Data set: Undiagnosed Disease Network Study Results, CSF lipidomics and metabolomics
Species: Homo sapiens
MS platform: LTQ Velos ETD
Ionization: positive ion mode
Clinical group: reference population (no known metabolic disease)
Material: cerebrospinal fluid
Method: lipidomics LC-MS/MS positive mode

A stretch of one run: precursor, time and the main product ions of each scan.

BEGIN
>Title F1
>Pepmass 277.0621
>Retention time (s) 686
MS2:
mz=83.1037; i=5.9
mz=123.0770; i=3.4
mz=133.1306; i=7.4
mz=136.9328; i=9.4
mz=159.1122; i=4.4
mz=171.2200; i=61.6
mz=183.2148; i=15.3
mz=185.1732; i=4.9
mz=203.0886; i=14.3
mz=213.0932; i=3.7
mz=216.8680; i=19.6
mz=218.1495; i=64.6
mz=219.1454; i=100.0
mz=221.1465; i=6.0
mz=233.2718; i=5.6
mz=235.0226; i=49.4
mz=235.9039; i=11.6
mz=241.1121; i=13.8
mz=259.2104; i=35.1
END

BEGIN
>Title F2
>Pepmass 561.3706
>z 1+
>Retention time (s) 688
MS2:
mz=180.9741; i=2.2
mz=217.1702; i=3.1
mz=265.2665; i=2.3
mz=351.1104; i=9.3
mz=361.3560; i=6.6
mz=445.1284; i=9.2
mz=446.2676; i=3.9
mz=448.3459; i=5.8
mz=463.2208; i=23.8
mz=472.8315; i=2.6
mz=476.3613; i=3.6
mz=501.3316; i=79.2
mz=502.2969; i=100.0
mz=503.3240; i=15.9
mz=504.2641; i=29.1
mz=505.2438; i=28.7
mz=523.1982; i=2.3
mz=524.6119; i=4.1
mz=525.3035; i=6.6
mz=526.5879; i=2.1
mz=529.2105; i=3.2
mz=542.6401; i=5.0
mz=543.4156; i=11.9
mz=544.4606; i=9.1
mz=552.0384; i=2.6
END

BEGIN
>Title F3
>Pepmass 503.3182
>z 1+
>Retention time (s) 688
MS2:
mz=333.1227; i=2.5
mz=334.1275; i=5.6
mz=335.1326; i=6.4
mz=389.1873; i=9.1
mz=390.1910; i=59.6
mz=391.1938; i=100.0
mz=446.2530; i=11.7
mz=447.1454; i=2.9
mz=447.2560; i=47.5
mz=503.3210; i=10.3
END

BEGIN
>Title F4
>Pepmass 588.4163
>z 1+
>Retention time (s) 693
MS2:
mz=208.1827; i=10.9
mz=304.2024; i=13.0
mz=313.2060; i=9.9
mz=319.2509; i=9.4
mz=371.2995; i=11.7
mz=385.2575; i=9.4
mz=414.1874; i=11.7
mz=435.3947; i=12.6
mz=438.3043; i=20.2
mz=439.3261; i=15.6
mz=441.5087; i=18.9
mz=527.1126; i=36.0
mz=528.3248; i=29.1
mz=529.4537; i=61.1
mz=530.0900; i=39.9
mz=531.0543; i=77.1
mz=537.7761; i=17.8
mz=542.4486; i=18.9
mz=544.3376; i=11.0
mz=545.5373; i=10.3
mz=550.1833; i=10.9
mz=551.9062; i=64.2
mz=553.2819; i=28.6
mz=554.4246; i=18.1
mz=569.7369; i=82.1
mz=570.4962; i=66.4
mz=571.3550; i=56.0
mz=578.3206; i=100.0
END

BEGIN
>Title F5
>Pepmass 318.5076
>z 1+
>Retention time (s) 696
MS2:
mz=82.1134; i=10.4
mz=108.1455; i=17.1
mz=111.1298; i=100.0
mz=124.1349; i=17.2
mz=128.1569; i=11.8
mz=143.1694; i=43.6
mz=152.1458; i=9.3
mz=154.1975; i=7.7
mz=160.1797; i=8.6
mz=203.1769; i=4.7
mz=217.1678; i=5.3
mz=230.2628; i=17.7
mz=232.2506; i=11.2
mz=233.0249; i=13.4
mz=258.1471; i=16.2
mz=260.2284; i=6.8
mz=263.1658; i=9.4
mz=271.2932; i=10.4
mz=274.8558; i=4.5
mz=282.0041; i=6.2
mz=286.2995; i=4.8
mz=300.1935; i=31.6
mz=301.3369; i=7.5
mz=305.0092; i=5.1
END

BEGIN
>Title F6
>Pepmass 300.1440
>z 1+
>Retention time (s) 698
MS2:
mz=80.9062; i=2.9
mz=133.1674; i=5.1
mz=168.0346; i=4.8
mz=171.1632; i=2.5
mz=206.1843; i=5.2
mz=210.1125; i=2.6
mz=225.2144; i=8.7
mz=233.2820; i=2.9
mz=239.9652; i=9.0
mz=241.2726; i=2.3
mz=244.3016; i=9.1
mz=254.2500; i=8.5
mz=256.2211; i=5.0
mz=258.0994; i=4.5
mz=259.0165; i=3.0
mz=282.1201; i=17.0
mz=283.1234; i=100.0
END

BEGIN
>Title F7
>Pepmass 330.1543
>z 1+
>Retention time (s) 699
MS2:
mz=109.1413; i=1.7
mz=130.1243; i=1.1
mz=145.1516; i=6.5
mz=181.1760; i=1.2
mz=185.1595; i=0.9
mz=186.0905; i=17.2
mz=207.1022; i=4.8
mz=216.2038; i=1.0
mz=220.2473; i=1.6
mz=229.2023; i=1.7
mz=238.2822; i=1.4
mz=255.2656; i=3.5
mz=256.1749; i=5.4
mz=257.2494; i=1.2
mz=258.1218; i=3.0
mz=261.9775; i=1.7
mz=268.3104; i=5.3
mz=270.3146; i=7.9
mz=271.1917; i=1.8
mz=272.2240; i=2.3
mz=279.2318; i=1.0
mz=288.1417; i=1.1
mz=288.7528; i=1.0
mz=294.2460; i=1.8
mz=311.3195; i=2.8
mz=312.2581; i=29.7
mz=313.1980; i=8.1
mz=330.1512; i=100.0
END

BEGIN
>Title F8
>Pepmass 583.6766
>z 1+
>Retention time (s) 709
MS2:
mz=126.0835; i=24.7
mz=167.8953; i=34.5
mz=207.0378; i=30.7
mz=211.8432; i=29.2
mz=219.1758; i=42.6
mz=226.0444; i=34.3
mz=233.1707; i=29.4
mz=381.1834; i=58.4
mz=427.2572; i=36.2
mz=502.7070; i=30.2
mz=538.3748; i=100.0
END

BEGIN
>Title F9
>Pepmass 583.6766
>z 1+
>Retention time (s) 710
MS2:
mz=219.1808; i=25.5
mz=224.9976; i=14.6
mz=413.2099; i=11.0
mz=425.0618; i=5.5
mz=440.6898; i=7.3
mz=442.4706; i=6.0
mz=453.3344; i=7.1
mz=455.2668; i=9.0
mz=493.4444; i=35.7
mz=498.4801; i=10.4
mz=499.3785; i=13.5
mz=509.3065; i=7.9
mz=523.2548; i=24.2
mz=524.6248; i=25.7
mz=525.6532; i=100.0
mz=527.1783; i=6.5
mz=538.3303; i=12.6
mz=539.2888; i=7.9
mz=545.2391; i=14.6
mz=547.2527; i=24.0
mz=548.2314; i=15.0
mz=551.5767; i=42.9
mz=553.1984; i=6.4
mz=555.2011; i=7.8
mz=565.2783; i=35.6
mz=566.4719; i=32.9
mz=567.5266; i=5.8
mz=575.4152; i=7.0
END

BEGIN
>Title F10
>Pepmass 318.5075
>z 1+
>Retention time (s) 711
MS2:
mz=89.0631; i=7.7
mz=93.0920; i=20.8
mz=95.0958; i=79.4
mz=96.0961; i=12.3
mz=111.1501; i=100.0
mz=112.0847; i=7.2
mz=122.1473; i=8.9
mz=125.0648; i=7.0
mz=127.1591; i=44.1
mz=170.9829; i=6.0
mz=180.0450; i=6.2
mz=188.0624; i=12.0
mz=196.1995; i=12.7
mz=202.2560; i=5.2
mz=220.2532; i=6.4
mz=230.1523; i=10.7
mz=259.1840; i=12.4
mz=259.8678; i=7.5
mz=278.3398; i=4.6
mz=283.2762; i=8.6
mz=296.1971; i=6.7
mz=300.1912; i=21.9
mz=301.2521; i=13.4
END

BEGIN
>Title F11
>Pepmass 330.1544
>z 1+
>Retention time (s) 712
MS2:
mz=125.0609; i=6.3
mz=145.1475; i=32.5
mz=166.0034; i=4.7
mz=186.0378; i=100.0
mz=187.1262; i=5.3
mz=207.0688; i=21.0
mz=213.9395; i=5.3
mz=220.0919; i=4.3
mz=229.2000; i=6.9
mz=234.2224; i=6.3
mz=237.2654; i=9.4
mz=238.2876; i=14.2
mz=255.2270; i=13.7
mz=256.2140; i=24.3
mz=258.0813; i=26.6
mz=266.1122; i=4.8
mz=268.2703; i=38.7
mz=270.2780; i=48.8
mz=271.2028; i=5.4
mz=272.1548; i=24.7
mz=285.1540; i=4.8
mz=286.1804; i=5.4
mz=288.3255; i=5.9
mz=292.7068; i=5.9
mz=311.2449; i=22.8
mz=312.2401; i=71.8
mz=313.1848; i=26.3
mz=320.8362; i=4.5
END

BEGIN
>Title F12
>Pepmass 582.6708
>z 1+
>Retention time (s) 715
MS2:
mz=223.9873; i=11.4
mz=283.1440; i=13.6
mz=311.2679; i=30.3
mz=355.2850; i=10.9
mz=406.4995; i=13.7
mz=413.1937; i=43.3
mz=466.0921; i=24.3
mz=467.2020; i=10.7
mz=497.0970; i=35.1
mz=497.9817; i=12.5
mz=505.4408; i=12.8
mz=514.2245; i=9.7
mz=515.7206; i=10.1
mz=517.1228; i=12.2
mz=519.0831; i=24.6
mz=522.0853; i=16.5
mz=523.2385; i=55.0
mz=524.4821; i=86.5
mz=525.2674; i=53.8
mz=526.1735; i=100.0
mz=527.0090; i=17.8
mz=527.7012; i=10.3
mz=539.2787; i=10.1
mz=544.2502; i=16.0
mz=546.0922; i=14.9
mz=547.1639; i=74.2
mz=564.2986; i=58.8
mz=565.3336; i=96.2
END

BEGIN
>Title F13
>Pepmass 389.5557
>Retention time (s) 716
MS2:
mz=89.0764; i=100.0
mz=333.1400; i=3.1
END

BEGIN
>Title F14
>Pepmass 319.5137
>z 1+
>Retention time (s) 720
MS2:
mz=95.0302; i=21.4
mz=109.1228; i=11.9
mz=121.1103; i=5.9
mz=123.1122; i=9.6
mz=125.0638; i=2.5
mz=133.1721; i=2.7
mz=135.0802; i=7.7
mz=137.1624; i=7.5
mz=147.1336; i=3.5
mz=149.1479; i=7.8
mz=151.1867; i=12.9
mz=161.2012; i=4.0
mz=163.1861; i=2.7
mz=165.1917; i=5.1
mz=175.1871; i=4.4
mz=179.1702; i=4.6
mz=189.2083; i=2.9
mz=205.2545; i=5.7
mz=207.2283; i=6.7
mz=217.2651; i=4.8
mz=233.2788; i=2.7
mz=249.1152; i=6.9
mz=259.2074; i=4.6
mz=261.0230; i=2.9
mz=263.2782; i=7.8
mz=277.3147; i=4.7
mz=301.3068; i=100.0
mz=302.3107; i=2.8
END

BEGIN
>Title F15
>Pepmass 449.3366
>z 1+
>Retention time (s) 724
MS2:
mz=141.1103; i=13.5
mz=151.1979; i=7.4
mz=169.1111; i=12.0
mz=264.9801; i=8.2
mz=290.1828; i=34.3
mz=291.1221; i=41.0
mz=307.3021; i=8.0
mz=308.3805; i=7.3
mz=328.2626; i=7.7
mz=331.3613; i=12.4
mz=364.8026; i=14.4
mz=386.1318; i=7.2
mz=389.1588; i=63.8
mz=389.9326; i=13.9
mz=391.0550; i=34.9
mz=391.8998; i=9.5
mz=393.2163; i=42.2
mz=405.8499; i=9.6
mz=406.7645; i=12.4
mz=408.1259; i=15.3
mz=413.0703; i=23.0
mz=413.7880; i=11.3
mz=417.4872; i=11.0
mz=418.1222; i=6.9
mz=421.7121; i=21.1
mz=431.3292; i=100.0
mz=432.3719; i=25.1
mz=441.2499; i=9.8
END

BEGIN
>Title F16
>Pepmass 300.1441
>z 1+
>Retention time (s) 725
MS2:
mz=80.9403; i=11.0
mz=88.1179; i=2.2
mz=106.0135; i=2.1
mz=129.1103; i=2.0
mz=139.1275; i=3.3
mz=152.1310; i=5.6
mz=153.1842; i=5.2
mz=168.1649; i=5.5
mz=169.0411; i=2.3
mz=183.9620; i=2.4
mz=189.0216; i=2.2
mz=199.0825; i=4.3
mz=214.8641; i=9.3
mz=223.2389; i=3.4
mz=224.1083; i=3.2
mz=230.0499; i=2.3
mz=240.0318; i=13.9
mz=241.0714; i=16.5
mz=241.8613; i=2.2
mz=243.0140; i=3.9
mz=254.9605; i=2.8
mz=256.1615; i=12.5
mz=268.2825; i=4.5
mz=272.0107; i=8.6
mz=281.1901; i=5.8
mz=282.2597; i=36.0
mz=283.1882; i=100.0
mz=284.1442; i=2.2
END

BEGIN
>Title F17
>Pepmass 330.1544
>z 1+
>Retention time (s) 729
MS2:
mz=128.9788; i=5.3
mz=130.0806; i=3.3
mz=131.0550; i=3.8
mz=148.0927; i=4.6
mz=177.2041; i=4.3
mz=186.1030; i=100.0
mz=187.0435; i=4.4
mz=192.1662; i=3.9
mz=207.1327; i=26.4
mz=213.0202; i=5.0
mz=214.9874; i=3.1
mz=238.2929; i=10.1
mz=241.0979; i=5.3
mz=249.1975; i=3.0
mz=255.3209; i=6.3
mz=256.2790; i=20.4
mz=258.0588; i=17.2
mz=268.2906; i=32.4
mz=270.2478; i=61.9
mz=271.1024; i=11.4
mz=272.1385; i=15.4
mz=288.8318; i=3.0
mz=294.0180; i=3.4
mz=300.2421; i=5.5
mz=302.2536; i=3.4
mz=311.2810; i=32.7
mz=312.2788; i=59.6
mz=313.3013; i=15.2
END

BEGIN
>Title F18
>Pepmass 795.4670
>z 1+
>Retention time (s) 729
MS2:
mz=127.0152; i=12.0
mz=189.0311; i=2.2
mz=227.0681; i=20.1
mz=245.0932; i=9.9
mz=281.2477; i=11.1
mz=301.1583; i=2.3
mz=311.2578; i=39.8
mz=401.2088; i=18.2
mz=437.2659; i=100.0
mz=527.2145; i=6.9
mz=611.4061; i=98.8
END

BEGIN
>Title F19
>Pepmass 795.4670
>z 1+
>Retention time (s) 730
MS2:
mz=437.2491; i=16.6
mz=611.4308; i=18.8
mz=737.3801; i=100.0
END

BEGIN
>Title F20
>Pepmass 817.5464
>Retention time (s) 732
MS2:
mz=219.1211; i=8.5
mz=576.1935; i=72.4
mz=632.2085; i=100.0
mz=688.2983; i=19.5
mz=759.2880; i=2.5
END

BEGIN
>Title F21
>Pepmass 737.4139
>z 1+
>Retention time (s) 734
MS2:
mz=127.0154; i=44.0
mz=179.0468; i=2.6
mz=189.0312; i=12.6
mz=197.0575; i=5.7
mz=211.2054; i=2.2
mz=213.0521; i=2.4
mz=227.0680; i=65.9
mz=241.0624; i=5.6
mz=245.0937; i=42.6
mz=281.2474; i=27.0
mz=301.1567; i=4.6
mz=311.2581; i=97.3
mz=401.2086; i=52.6
mz=437.2661; i=100.0
mz=527.2159; i=3.9
mz=611.4066; i=90.6
END

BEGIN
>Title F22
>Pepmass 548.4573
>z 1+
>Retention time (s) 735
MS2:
mz=185.8724; i=16.2
mz=219.1622; i=10.2
mz=237.2402; i=19.9
mz=249.3025; i=9.2
mz=293.0827; i=7.3
mz=320.3287; i=16.9
mz=348.3418; i=8.8
mz=378.3753; i=7.6
mz=413.9385; i=9.1
mz=432.0173; i=8.6
mz=439.1898; i=11.8
mz=444.4430; i=8.8
mz=463.1927; i=24.3
mz=463.9519; i=18.2
mz=471.1738; i=9.9
mz=485.4686; i=7.9
mz=488.2842; i=34.6
mz=489.3187; i=59.6
mz=490.3773; i=79.5
mz=491.2088; i=17.6
mz=504.5094; i=12.3
mz=512.0035; i=20.4
mz=512.7616; i=12.3
mz=527.8759; i=8.7
mz=530.3094; i=100.0
mz=531.3939; i=90.3
mz=532.2969; i=14.8
mz=539.9760; i=20.2
END

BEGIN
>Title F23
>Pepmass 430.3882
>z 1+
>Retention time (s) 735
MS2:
mz=156.1251; i=7.5
mz=174.1121; i=65.1
mz=297.2848; i=100.0
mz=311.2160; i=2.9
mz=412.3802; i=11.7
END

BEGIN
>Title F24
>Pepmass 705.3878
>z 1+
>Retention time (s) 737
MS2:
mz=405.2179; i=100.0
mz=405.8388; i=2.7
mz=495.1673; i=18.9
mz=649.3365; i=18.1
END

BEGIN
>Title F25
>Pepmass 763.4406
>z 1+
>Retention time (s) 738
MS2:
mz=324.2323; i=9.9
mz=396.2919; i=8.2
mz=397.3376; i=6.9
mz=553.2560; i=8.6
mz=555.0169; i=7.6
mz=555.6625; i=15.1
mz=630.7906; i=7.4
mz=636.5396; i=8.4
mz=643.4843; i=10.8
mz=645.1815; i=6.2
mz=647.0151; i=7.8
mz=647.7738; i=8.3
mz=677.7540; i=11.5
mz=678.4028; i=11.0
mz=700.2672; i=6.6
mz=702.9400; i=26.8
mz=703.6425; i=23.1
mz=705.2971; i=100.0
mz=706.1484; i=5.8
mz=707.1564; i=7.4
mz=717.0059; i=7.8
mz=719.8175; i=8.3
mz=727.1332; i=24.2
mz=727.9864; i=10.3
mz=734.1030; i=8.1
mz=744.5735; i=8.3
mz=745.5485; i=39.0
mz=746.5250; i=26.8
END

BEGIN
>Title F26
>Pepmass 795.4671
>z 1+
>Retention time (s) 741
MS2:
mz=92.9241; i=4.0
mz=102.0187; i=4.3
mz=127.0150; i=11.2
mz=227.0688; i=20.0
mz=245.0938; i=16.6
mz=281.2460; i=13.4
mz=311.2584; i=46.2
mz=345.1292; i=4.8
mz=382.3020; i=5.1
mz=401.2082; i=20.6
mz=437.2661; i=100.0
mz=527.2150; i=8.0
mz=611.4059; i=97.0
mz=719.9644; i=4.8
mz=754.2263; i=4.6
END

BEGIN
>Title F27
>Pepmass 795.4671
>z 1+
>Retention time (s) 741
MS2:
mz=437.2346; i=16.2
mz=611.4366; i=16.1
mz=737.4020; i=100.0
END

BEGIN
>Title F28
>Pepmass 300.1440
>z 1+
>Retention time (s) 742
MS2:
mz=85.1101; i=4.0
mz=93.0254; i=2.4
mz=123.0648; i=3.5
mz=126.9855; i=2.7
mz=168.0907; i=2.5
mz=190.1186; i=6.2
mz=201.2171; i=3.5
mz=206.1961; i=3.7
mz=214.7501; i=4.4
mz=226.2590; i=14.2
mz=237.2994; i=5.6
mz=239.9608; i=13.6
mz=241.0460; i=18.4
mz=242.1603; i=3.1
mz=254.2046; i=7.7
mz=255.3076; i=3.4
mz=264.1368; i=3.3
mz=265.0965; i=5.6
mz=272.1328; i=7.3
mz=277.0359; i=2.2
mz=281.0508; i=5.2
mz=282.2137; i=41.9
mz=283.1947; i=100.0
mz=284.2788; i=2.1
mz=285.1426; i=6.2
END

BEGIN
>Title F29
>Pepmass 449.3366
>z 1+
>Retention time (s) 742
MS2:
mz=116.1232; i=57.5
mz=121.0873; i=59.8
mz=149.0237; i=82.2
mz=150.0271; i=56.3
mz=151.0488; i=53.0
mz=169.0267; i=100.0
mz=185.9115; i=56.3
mz=209.2525; i=46.5
END

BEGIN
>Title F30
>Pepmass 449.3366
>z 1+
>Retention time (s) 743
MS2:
mz=99.1327; i=6.5
mz=141.0956; i=33.0
mz=142.1623; i=21.7
mz=169.1571; i=11.8
mz=221.1749; i=7.5
mz=239.1171; i=9.1
mz=289.2776; i=7.8
mz=290.2378; i=23.7
mz=291.2514; i=26.6
mz=309.1553; i=13.7
mz=330.8230; i=6.9
mz=336.1404; i=8.4
mz=364.8846; i=14.6
mz=389.1325; i=31.0
mz=389.8762; i=7.6
mz=391.0360; i=19.1
mz=391.8711; i=6.3
mz=393.0963; i=16.9
mz=404.7249; i=9.6
mz=406.4291; i=9.7
mz=407.3260; i=12.4
mz=408.3317; i=8.1
mz=413.2997; i=41.6
mz=416.6582; i=66.1
mz=421.4818; i=13.0
mz=430.7384; i=13.1
mz=431.3725; i=100.0
mz=432.3463; i=17.6
END
